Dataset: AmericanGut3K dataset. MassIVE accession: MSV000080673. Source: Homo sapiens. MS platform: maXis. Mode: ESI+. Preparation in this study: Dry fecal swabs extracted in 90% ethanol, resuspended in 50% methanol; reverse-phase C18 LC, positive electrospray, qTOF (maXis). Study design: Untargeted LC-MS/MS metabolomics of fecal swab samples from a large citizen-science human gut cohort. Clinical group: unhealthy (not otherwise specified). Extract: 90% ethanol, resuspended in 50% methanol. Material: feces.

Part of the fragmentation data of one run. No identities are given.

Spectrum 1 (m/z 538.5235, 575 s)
ProductMz	RelativeIntensity
87.0443	16.0
133.0818	8.0
137.1339	8.3
151.0733	11.0
189.1658	10.4
203.1254	19.0
206.1370	11.6
215.1793	7.1
256.2600	23.1
257.2627	9.2
262.2550	7.1
281.2964	13.4
282.2785	100.0
283.2484	8.0
283.2801	13.1
284.3012	26.4
299.3119	9.8
316.1353	10.7
489.8140	9.8
502.5184	8.6
518.4803	11.6
520.5086	29.4
521.5088	16.3
535.4586	7.1
536.4511	8.3
536.5169	7.1
536.5688	26.4
538.5272	61.4

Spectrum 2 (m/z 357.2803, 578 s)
ProductMz	RelativeIntensity
89.0575	7.3
95.0841	9.1
121.0981	5.7
131.0817	6.4
137.0934	5.7
145.1041	8.0
147.1191	9.8
151.1483	6.4
161.1368	5.7
171.1256	6.6
175.1560	7.8
176.1178	8.4
177.1609	5.7
179.1042	5.9
180.1736	5.9
181.1201	6.8
191.1046	5.9
191.1759	8.9
223.1640	6.6
229.1587	8.4
241.1158	5.7
257.2212	7.3
263.2109	7.3
265.2476	14.6
283.2058	7.8
301.2185	8.9
355.2599	8.2
357.2751	100.0

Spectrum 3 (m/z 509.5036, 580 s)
ProductMz	RelativeIntensity
87.0468	4.3
140.1413	4.5
225.2363	8.9
226.2139	9.6
243.2485	4.6
253.2623	18.8
254.2458	95.8
255.2484	13.4
256.2531	4.8
264.2834	4.5
271.2739	13.5
272.2186	4.0
272.2823	11.3
281.2928	11.6
282.2775	82.3
283.2832	47.8
299.3064	15.4
309.3205	4.5
310.3084	14.5
326.2050	3.8
327.3481	4.5
394.8190	4.9
426.7993	5.9
465.3240	4.0
493.3833	3.8
494.1722	4.3
507.4039	4.5
509.5073	100.0

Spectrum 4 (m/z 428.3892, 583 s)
ProductMz	RelativeIntensity
83.0840	15.3
85.0990	5.6
133.1083	8.1
149.0936	6.9
149.1366	4.0
163.1086	21.5
164.0818	5.8
165.0907	58.8
166.0953	5.8
168.0715	5.0
175.1111	5.3
177.0897	19.3
190.0975	6.4
191.1028	11.8
198.2064	4.1
201.1301	5.9
201.1627	6.3
202.1272	4.0
203.1091	8.0
205.1181	12.1
229.1606	6.0
289.2141	5.9
359.2967	8.5
401.3553	4.3
411.3542	4.3
412.3686	4.0
426.4695	4.0
428.3907	100.0

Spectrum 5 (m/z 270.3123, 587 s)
ProductMz	RelativeIntensity
86.1053	8.0
95.0811	9.0
97.0978	7.7
133.1030	6.0
175.1489	9.3
231.1258	9.3
254.2442	6.7
270.3138	100.0

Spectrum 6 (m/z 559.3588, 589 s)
ProductMz	RelativeIntensity
87.0427	67.1
99.0792	35.7
115.1057	31.4
117.0960	47.1
119.0835	40.0
124.0775	35.7
179.1055	25.7
202.1297	30.0
203.1221	64.3
228.1068	45.7
282.2762	51.4
284.3007	42.9
311.2746	28.6
332.2574	61.4
369.2310	38.6
386.3718	31.4
457.2752	34.3
469.3203	35.7
499.5150	30.0
515.3179	34.3
520.3836	30.0
538.4705	32.9
543.4809	88.6
556.3704	35.7
556.5198	37.1
557.3801	100.0
557.4291	58.6
557.4943	44.3

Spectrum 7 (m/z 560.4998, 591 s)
ProductMz	RelativeIntensity
98.1050	7.4
98.9838	9.3
124.0877	8.2
125.0735	11.5
155.0318	8.9
165.0936	10.0
196.9887	8.6
205.1918	6.7
207.1698	8.2
215.1808	7.8
225.9546	8.6
228.0988	8.2
245.1893	12.3
248.1045	7.8
263.2367	7.4
264.2675	11.2
273.2547	7.8
282.2863	14.5
411.2618	8.9
418.6894	11.9
515.2640	10.0
515.3172	16.0
516.3018	7.1
531.3918	10.0
557.3587	8.2
557.4117	14.1
558.3907	8.9
560.5063	100.0

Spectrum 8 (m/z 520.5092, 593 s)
ProductMz	RelativeIntensity
110.1045	1.0
252.2688	11.6
253.2722	5.4
256.2663	2.7
264.2684	100.0
265.2722	13.2
282.2249	1.3
282.2793	16.6
283.2812	6.6
490.4897	1.6
502.4982	9.6
503.5052	4.0
517.3422	1.5
518.3425	1.8
520.5118	54.2

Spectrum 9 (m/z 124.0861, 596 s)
ProductMz	RelativeIntensity
123.0978	7.3
123.9630	10.7
124.0860	100.0

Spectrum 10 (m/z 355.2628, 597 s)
ProductMz	RelativeIntensity
79.0554	9.9
81.0727	9.6
95.0805	8.7
105.0717	12.3
109.0999	10.8
119.0829	9.6
121.0985	10.2
133.1018	9.9
142.0787	7.8
147.1159	12.6
159.1143	15.1
163.0933	8.4
170.1058	8.1
171.1145	10.2
183.1199	14.8
187.1486	10.5
188.1404	9.3
195.1322	21.7
199.1447	14.5
201.1617	15.1
213.1635	10.2
229.2056	10.5
243.1768	16.6
257.2273	14.8
261.1854	18.1
301.2166	17.5
353.1582	11.1
355.2581	100.0

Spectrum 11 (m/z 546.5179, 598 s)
ProductMz	RelativeIntensity
116.0669	6.4
172.9750	6.1
250.2489	6.1
253.1040	13.6
256.2594	6.7
262.2538	9.7
264.2674	100.0
264.9872	5.3
265.2627	7.8
270.7132	9.2
282.2260	9.2
282.2777	5.9
392.2889	8.6
411.3780	5.0
436.3920	6.7
458.3337	7.8
479.3297	7.2
503.3366	4.5
503.4458	5.3
509.3834	7.2
516.5073	5.0
527.5015	5.0
529.5410	5.0
543.2272	6.4
543.3800	10.3
544.4018	9.2
544.4691	7.5
546.5228	43.5

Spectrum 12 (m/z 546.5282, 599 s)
ProductMz	RelativeIntensity
81.0701	4.6
82.0656	4.2
95.0812	5.6
151.1446	4.6
207.1143	4.6
222.9312	5.5
244.0842	3.5
252.2620	3.6
253.2689	8.2
264.2658	100.0
265.2736	12.8
266.2729	4.4
281.2943	3.8
282.2791	24.6
283.2806	9.7
287.1809	4.7
295.2822	4.4
309.3296	3.6
374.3853	3.5
497.4639	3.6
502.0726	4.6
503.0063	4.2
516.4996	3.8
529.5168	9.1
532.5059	7.1
533.3379	3.5
544.3991	3.8
546.5258	43.0

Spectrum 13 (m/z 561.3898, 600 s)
ProductMz	RelativeIntensity
99.0798	2.5
109.1027	2.3
113.0694	2.3
194.9957	1.8
195.0374	13.4
236.2400	1.9
252.2695	15.0
262.2529	5.1
263.7043	2.0
264.2675	100.0
264.7229	2.7
265.2707	7.8
282.2816	15.2
311.3220	2.3
456.8997	2.8
457.2864	2.9
475.8528	2.2
479.3111	2.2
515.3162	7.2
528.5139	7.0
531.4772	2.1
533.3206	3.4
546.5223	41.3
547.5272	13.2
558.3698	4.3
559.3788	19.6
559.5157	5.7
561.3879	20.8

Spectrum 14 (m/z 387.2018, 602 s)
ProductMz	RelativeIntensity
144.1036	6.5
161.1213	5.2
172.1200	5.7
177.1139	8.7
318.9961	4.6
340.3473	4.4
341.1943	27.2
372.2289	5.2
385.2506	35.4
387.1995	100.0

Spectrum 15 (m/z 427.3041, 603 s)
ProductMz	RelativeIntensity
97.0278	5.0
99.0913	3.9
130.0645	5.3
131.0879	5.3
165.0866	4.2
177.0929	5.3
185.1108	4.4
201.1276	3.3
219.1325	3.5
239.1592	5.5
280.1660	3.7
295.1929	3.7
349.3241	4.0
354.3404	3.7
403.0753	2.9
425.2193	3.1
425.3709	6.8
427.3003	100.0

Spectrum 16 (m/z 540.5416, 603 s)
ProductMz	RelativeIntensity
95.0841	9.0
97.1014	15.7
104.0664	7.0
127.1143	10.8
142.0373	7.3
164.1536	8.7
173.1348	9.0
253.2473	8.1
256.2642	19.2
257.0777	7.0
264.2633	23.3
281.2934	11.9
282.2777	27.6
284.2513	7.8
284.2944	21.2
285.3082	9.0
327.1967	7.3
359.1822	7.3
479.3335	8.1
520.4745	11.3
520.5055	7.8
522.4664	8.1
522.5237	33.7
523.5284	15.7
537.2642	11.9
537.5453	17.7
538.2674	19.5
540.5381	100.0

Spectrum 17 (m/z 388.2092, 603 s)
ProductMz	RelativeIntensity
168.0768	89.7
233.1985	61.6
294.2405	89.7
350.2835	43.6
359.2068	69.2
386.2765	43.6
386.3952	100.0

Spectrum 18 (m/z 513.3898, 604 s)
ProductMz	RelativeIntensity
135.1040	12.7
144.0304	11.0
147.0382	8.0
157.0811	11.0
173.1045	11.0
183.0953	12.7
190.8948	11.8
243.8750	13.9
247.7417	9.7
282.2873	13.5
283.2653	20.3
295.1451	9.3
301.1574	9.3
311.1628	9.3
344.9364	12.2
421.2033	10.5
442.4293	14.8
453.3905	8.9
457.3366	11.4
466.3407	13.1
466.3699	10.1
467.5188	8.0
469.3069	9.3
469.3667	10.5
510.2626	11.0
510.4035	12.2
511.2587	11.4
513.3900	100.0

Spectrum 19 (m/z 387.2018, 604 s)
ProductMz	RelativeIntensity
117.0897	4.8
133.0821	7.8
167.1424	3.6
172.9785	3.9
175.0975	4.4
205.1766	6.3
241.1945	3.6
283.1527	3.2
296.1898	3.7
341.2017	8.5
342.1777	4.6
371.2108	3.4
371.2447	3.4
385.2549	13.1
385.2880	8.3
387.2006	100.0

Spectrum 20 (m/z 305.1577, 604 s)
ProductMz	RelativeIntensity
80.0495	21.1
303.1440	6.5
305.1552	100.0

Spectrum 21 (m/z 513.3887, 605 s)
ProductMz	RelativeIntensity
147.0390	10.4
218.0997	4.0
283.2652	3.8
411.3227	10.2
442.8000	4.0
450.2077	4.6
455.4160	3.8
466.3864	7.5
470.4163	5.5
471.3087	4.6
492.4305	4.9
509.2340	4.9
510.3950	4.6
510.4377	5.3
510.5135	5.1
511.1482	5.3
511.1883	4.2
511.2713	6.6
511.3194	4.0
511.4975	4.2
513.3868	100.0

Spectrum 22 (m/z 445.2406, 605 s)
ProductMz	RelativeIntensity
85.1049	8.5
137.1331	7.7
206.9136	8.8
227.2003	8.0
228.2160	6.2
232.1646	4.6
253.1350	5.7
334.3375	4.4
342.1905	4.9
399.2263	12.6
399.2758	8.5
400.2446	4.4
417.2569	5.9
442.3006	6.4
442.3710	7.0
443.2578	9.8
443.3068	23.7
443.3896	6.7
445.2392	100.0

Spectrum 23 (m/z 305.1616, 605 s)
ProductMz	RelativeIntensity
80.0488	16.0
303.1044	16.0
305.1578	100.0

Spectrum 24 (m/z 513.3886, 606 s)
ProductMz	RelativeIntensity
133.0848	2.7
147.0388	31.4
175.1370	2.6
177.1167	4.4
187.0374	2.0
193.1972	2.5
195.1205	2.6
215.1082	3.4
229.1452	2.3
239.1468	4.6
247.1201	3.2
255.1637	2.5
271.1896	2.3
283.2653	5.2
284.3115	4.4
285.1293	2.4
300.2635	2.8
368.3267	2.4
411.3329	3.2
419.1781	2.2
465.3967	3.1
469.2860	4.2
510.3148	4.6
510.4091	3.6
510.4968	3.4
511.4071	3.2
511.4633	5.1
513.3889	100.0

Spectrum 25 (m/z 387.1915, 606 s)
ProductMz	RelativeIntensity
218.1876	13.8
261.1394	14.7
283.1624	22.4
341.2008	76.7
342.1995	39.7
371.2235	21.6
373.3626	20.7
385.1345	25.9
385.2539	100.0
385.2931	54.3

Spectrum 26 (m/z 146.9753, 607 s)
ProductMz	RelativeIntensity
105.9522	4.8
123.9635	100.0
133.9623	15.9
146.9782	20.7

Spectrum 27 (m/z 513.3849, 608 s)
ProductMz	RelativeIntensity
89.0614	17.0
130.0804	12.5
132.9542	6.6
133.0856	7.5
147.0417	42.3
148.0416	12.9
157.1192	11.2
233.0053	7.5
242.2307	15.8
246.1114	10.0
307.7972	7.5
365.2814	9.5
382.7936	8.3
397.3568	10.0
424.3564	8.7
469.3061	11.6
469.3405	6.6
470.4450	15.4
487.9597	7.1
510.4303	12.9
513.3852	100.0

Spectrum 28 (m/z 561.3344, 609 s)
ProductMz	RelativeIntensity
124.0856	4.9
147.1126	8.5
178.0843	5.4
179.1821	6.6
183.0555	5.6
251.7785	6.4
262.2586	12.0
275.8704	6.4
281.2977	5.2
284.8903	7.1
310.3072	7.8
349.1922	6.6
385.2323	5.6
457.2764	6.6
471.3272	7.5
515.3188	28.2
516.3210	11.5
516.5282	6.4
540.7924	7.1
546.5242	9.4
557.5424	5.2
558.8591	8.7
559.2488	5.9
559.3130	6.8
559.3806	100.0
559.5165	32.7
559.5687	8.9
559.8115	5.4

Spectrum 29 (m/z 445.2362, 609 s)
ProductMz	RelativeIntensity
87.0423	7.3
117.9597	4.1
119.0846	5.4
176.1091	5.2
207.1344	4.5
223.0646	5.8
236.0699	6.7
283.2493	5.2
311.9971	6.7
341.1904	4.1
381.3188	6.9
399.2372	17.1
429.2829	3.9
443.2993	26.1
443.3368	42.8
445.2408	100.0

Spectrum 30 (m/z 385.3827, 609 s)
ProductMz	RelativeIntensity
81.0658	40.8
82.0762	42.3
121.0851	38.0
125.0215	38.0
146.1011	25.4
165.1619	35.2
176.1434	38.0
179.1801	32.4
189.1093	36.6
191.1803	32.4
230.0427	25.4
247.9295	46.5
262.2701	71.8
295.1788	40.8
335.3179	26.8
341.1913	85.9
383.2701	100.0
383.4402	25.4

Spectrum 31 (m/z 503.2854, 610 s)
ProductMz	RelativeIntensity
232.1820	8.0
252.2243	8.8
305.0736	5.3
343.1680	4.5
343.3040	4.5
399.2526	5.3
437.2084	8.8
442.3548	4.5
457.2729	27.5
460.3475	6.9
479.1340	4.3
501.3865	7.5
503.2825	100.0

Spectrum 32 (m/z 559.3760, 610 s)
ProductMz	RelativeIntensity
81.0309	12.6
87.0431	10.1
124.0869	5.0
163.0658	6.0
203.1223	8.6
207.0291	5.5
215.0893	6.5
225.1039	6.8
226.0565	6.8
233.1713	5.8
264.1434	6.3
279.2263	4.8
281.2494	4.5
327.1393	5.0
457.2896	6.0
458.2652	5.5
493.8357	4.8
513.3294	5.8
515.3245	18.1
517.3600	7.1
542.2830	5.8
552.6823	8.8
556.3609	7.8
556.3972	5.0
556.5253	4.0
557.3713	12.1
557.5087	8.6
559.3829	100.0

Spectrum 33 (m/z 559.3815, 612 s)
ProductMz	RelativeIntensity
87.0462	4.4
95.0868	6.7
126.0546	4.8
144.0903	6.7
171.1377	5.2
226.1162	7.3
260.8093	4.0
284.2607	4.8
416.2394	3.4
423.3922	5.2
441.3796	5.4
457.2805	3.6
469.3045	5.0
470.3113	3.8
497.3501	3.8
515.3148	9.5
516.3287	8.3
517.3118	4.0
537.9711	4.2
556.5237	10.3
557.4634	3.4
557.5834	6.0
559.3807	100.0

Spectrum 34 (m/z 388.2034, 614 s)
ProductMz	RelativeIntensity
81.0680	43.2
119.0858	25.7
231.1283	35.1
341.1463	32.4
341.1975	100.0
357.1982	40.5
371.2189	75.7
386.2401	55.4
386.3744	24.3
388.2055	62.2

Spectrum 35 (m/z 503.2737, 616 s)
ProductMz	RelativeIntensity
175.0016	49.1
198.0949	38.6
205.1656	64.9
213.1295	38.6
265.2692	50.9
400.2475	38.6
457.2331	29.8
457.2853	86.0
458.2917	100.0
460.4577	40.3
500.3468	29.8
501.3046	57.9
501.3376	56.1
501.3777	59.6

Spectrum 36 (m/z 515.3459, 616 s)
ProductMz	RelativeIntensity
134.9563	5.4
147.9233	7.8
176.0989	5.6
216.0787	5.9
240.0789	5.1
263.1891	5.9
267.1710	9.6
283.9465	8.0
284.2708	5.6
313.2029	4.8
411.2656	5.4
470.4503	5.6
473.2780	11.0
476.3254	4.8
512.5109	7.8
513.2286	8.6
513.5454	8.3
515.3423	100.0

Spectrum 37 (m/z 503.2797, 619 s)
ProductMz	RelativeIntensity
87.0466	5.9
102.0548	4.5
199.1325	4.0
233.0708	6.0
251.1236	3.4
319.2767	4.0
325.1964	5.7
383.1996	4.1
399.2566	4.8
415.2164	4.3
417.3319	3.3
423.0039	2.8
456.8552	5.0
457.2296	4.0
457.2827	11.7
500.4690	5.2
501.3219	4.3
501.3734	12.7
501.4264	3.3
503.2810	100.0

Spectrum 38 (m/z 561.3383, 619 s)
ProductMz	RelativeIntensity
145.1049	5.9
155.1059	3.8
175.1472	3.8
250.2586	5.0
265.2739	5.0
284.2951	4.7
310.2634	7.8
310.3188	5.0
327.3037	4.0
330.8464	4.7
443.2740	4.3
446.2937	4.0
457.2740	4.7
460.4088	3.8
515.3087	11.3
517.3253	6.9
517.4408	5.2
518.3198	5.4
546.5024	5.9
547.3155	4.0
547.5156	6.4
559.0025	7.1
559.3030	8.7
559.3870	100.0
559.5128	35.4

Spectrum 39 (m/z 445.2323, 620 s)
ProductMz	RelativeIntensity
99.0403	38.8
116.0547	27.2
116.9668	27.2
161.0549	20.4
189.1662	22.3
239.1283	26.2
341.2090	32.0
372.3279	16.5
390.7115	26.2
398.8313	32.0
399.2329	76.7
403.2250	18.4
427.2704	29.1
443.2083	27.2
443.2986	100.0
443.3316	65.1

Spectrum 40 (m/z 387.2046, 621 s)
ProductMz	RelativeIntensity
177.1117	3.3
230.9843	3.9
251.1949	6.4
341.1906	8.7
363.8108	5.4
385.1568	4.7
385.2135	6.0
385.2496	21.1
387.2004	100.0

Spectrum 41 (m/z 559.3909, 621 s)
ProductMz	RelativeIntensity
87.0403	9.9
103.0547	6.6
117.0941	5.3
157.1198	6.0
162.0521	6.4
211.0901	4.1
245.9825	4.7
252.0641	5.3
254.9766	4.1
275.2190	4.3
280.1009	5.1
306.2752	4.9
308.2993	5.8
341.1919	6.6
394.2336	6.2
411.2833	8.0
445.2290	3.9
512.3873	5.1
515.3254	11.3
516.3183	4.1
518.9763	4.7
519.2639	4.7
556.2952	5.3
556.3685	7.6
556.4349	5.3
557.0295	9.1
557.3747	10.7
559.3856	100.0

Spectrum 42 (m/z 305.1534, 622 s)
ProductMz	RelativeIntensity
80.0485	6.4
113.0553	4.4
159.1179	6.2
180.0716	10.1
212.2359	4.9
303.1394	11.1
305.1553	100.0

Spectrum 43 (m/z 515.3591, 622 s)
ProductMz	RelativeIntensity
107.9651	3.3
229.2127	2.7
255.7720	3.6
270.2295	2.6
277.2882	3.0
283.2630	3.5
303.1618	2.6
311.3055	5.1
350.2024	3.8
457.1065	3.6
471.1917	3.3
473.2705	2.6
512.2255	2.4
512.2837	2.6
512.5047	3.0
512.9886	3.3
513.4116	3.5
515.3521	100.0

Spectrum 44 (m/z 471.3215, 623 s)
ProductMz	RelativeIntensity
124.1201	7.1
147.1168	4.3
199.1705	5.5
205.0482	6.9
213.1072	5.0
228.2043	6.9
288.1353	4.5
309.8521	7.4
312.7329	6.2
414.3880	5.7
427.3816	4.5
433.0154	7.6
444.9245	5.9
453.3528	4.3
468.2675	7.4
468.3665	8.3
468.4130	7.1
469.1964	5.5
469.2407	8.8
469.3540	5.9
469.4310	7.6
469.5713	7.1
471.3277	100.0

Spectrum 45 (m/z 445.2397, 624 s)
ProductMz	RelativeIntensity
125.1300	4.5
226.1251	5.0
232.2026	7.7
387.2540	10.2
399.2206	8.4
400.2527	10.7
441.9311	4.0
442.8270	4.2
443.3108	29.3
443.3384	31.3
445.2411	100.0

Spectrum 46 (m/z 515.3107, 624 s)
ProductMz	RelativeIntensity
128.0685	29.7
129.9593	39.8
185.1524	16.4
218.0516	16.4
229.2343	26.6
256.2621	12.5
260.1951	18.8
291.1277	18.8
318.7933	18.0
381.8190	19.5
411.2545	18.8
466.7953	23.4
469.3096	18.8
469.3423	19.5
470.3121	14.1
471.4352	15.6
478.9982	14.1
507.9637	17.2
512.4299	14.8
512.4843	14.1
513.3316	18.0
513.5070	14.1
515.3123	100.0

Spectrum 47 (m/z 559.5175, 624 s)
ProductMz	RelativeIntensity
85.0643	2.2
87.0426	1.5
111.0913	1.9
133.0841	1.6
183.0508	1.7
206.1435	2.7
262.1806	3.3
285.2939	2.0
293.0289	1.7
327.1092	1.7
329.0634	2.3
346.2638	1.9
356.0598	1.4
457.2947	2.0
501.2749	2.2
503.2791	1.9
515.3162	2.0
516.3009	1.6
528.6997	2.1
531.3960	1.5
532.8251	2.0
538.4978	1.6
538.5546	2.5
551.9277	2.1
556.3801	3.3
557.4218	1.9
557.7944	2.5
559.5161	100.0

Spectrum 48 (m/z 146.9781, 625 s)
ProductMz	RelativeIntensity
104.0460	5.8
122.9641	2.7
123.9635	100.0
133.0694	3.9
133.9621	17.7
146.9780	18.0

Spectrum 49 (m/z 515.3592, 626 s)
ProductMz	RelativeIntensity
231.1380	3.8
250.1480	3.5
256.2663	3.8
299.9719	6.9
325.8135	3.5
327.2585	5.2
411.2757	3.5
416.4242	4.4
425.3318	5.8
469.3116	5.6
512.3756	3.5
513.3727	12.3
513.4495	4.0
515.3539	100.0

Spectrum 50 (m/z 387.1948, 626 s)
ProductMz	RelativeIntensity
135.0794	10.6
317.1270	12.4
325.2530	14.3
341.2945	9.9
368.9893	14.9
380.9549	16.8
385.2166	14.3
385.2548	100.0
385.2902	34.1

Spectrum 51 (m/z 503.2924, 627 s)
ProductMz	RelativeIntensity
153.0525	4.3
175.0641	4.7
247.1702	4.7
341.3103	3.9
367.2845	6.0
400.2349	3.5
401.9108	6.8
431.2774	3.3
457.2767	12.8
458.2781	4.1
475.2867	6.2
501.3096	4.1
501.3516	6.8
501.4041	8.4
503.2862	100.0
